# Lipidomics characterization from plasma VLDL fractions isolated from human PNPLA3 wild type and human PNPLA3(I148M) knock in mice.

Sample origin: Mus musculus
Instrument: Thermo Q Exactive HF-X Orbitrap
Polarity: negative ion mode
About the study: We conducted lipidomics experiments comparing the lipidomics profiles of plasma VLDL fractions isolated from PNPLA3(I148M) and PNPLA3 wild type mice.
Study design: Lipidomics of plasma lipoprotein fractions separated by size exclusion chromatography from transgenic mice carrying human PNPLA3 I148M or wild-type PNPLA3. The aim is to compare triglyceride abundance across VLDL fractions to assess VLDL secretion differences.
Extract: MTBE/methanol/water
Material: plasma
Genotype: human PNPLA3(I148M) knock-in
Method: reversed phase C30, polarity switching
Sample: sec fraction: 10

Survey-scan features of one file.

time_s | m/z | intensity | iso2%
292 | 561.8781 | 7.1e4 | -
292 | 262.9896 | 5.8e4 | -
292 | 548.9480 | 5.5e4 | -
293 | 576.8824 | 6.0e4 | -
293 | 356.8882 | 5.2e4 | -
293 | 301.5274 | 4.7e4 | -
294 | 249.0071 | 2.1e5 | -
294 | 204.9565 | 6.1e4 | -
294 | 294.1796 | 5.0e4 | -
296 | 470.9134 | 6.1e4 | -
297 | 472.9111 | 5.6e4 | -
297 | 548.8827 | 5.2e4 | -
298 | 658.8200 | 7.8e4 | -
298 | 602.8536 | 7.2e4 | -
298 | 253.1448 | 5.2e4 | -
300 | 247.1055 | 1.7e5 | -
300 | 248.9495 | 1.7e5 | -
300 | 261.1205 | 1.5e5 | -
300 | 224.9573 | 1.2e5 | -
300 | 201.0989 | 1.0e5 | -
300 | 200.9192 | 8.2e4 | -
300 | 356.9142 | 7.6e4 | -
300 | 249.1184 | 7.2e4 | -
300 | 245.9891 | 6.8e4 | -
300 | 471.9428 | 6.5e4 | -
300 | 272.8989 | 6.0e4 | -
300 | 301.5236 | 5.2e4 | -
300 | 508.8686 | 5.7e4 | -
300 | 219.0984 | 4.7e4 | -
301 | 248.7306 | 1.1e5 | -
301 | 249.2188 | 5.9e4 | -
302 | 514.8938 | 6.4e4 | -
302 | 394.8917 | 6.0e4 | -
303 | 480.9610 | 6.4e4 | -
304 | 590.8980 | 6.4e4 | -
304 | 229.0082 | 5.4e4 | -
304 | 621.8671 | 4.8e4 | -
305 | 346.9972 | 6.4e4 | -
305 | 590.8326 | 5.7e4 | -
306 | 540.9237 | 5.9e4 | -
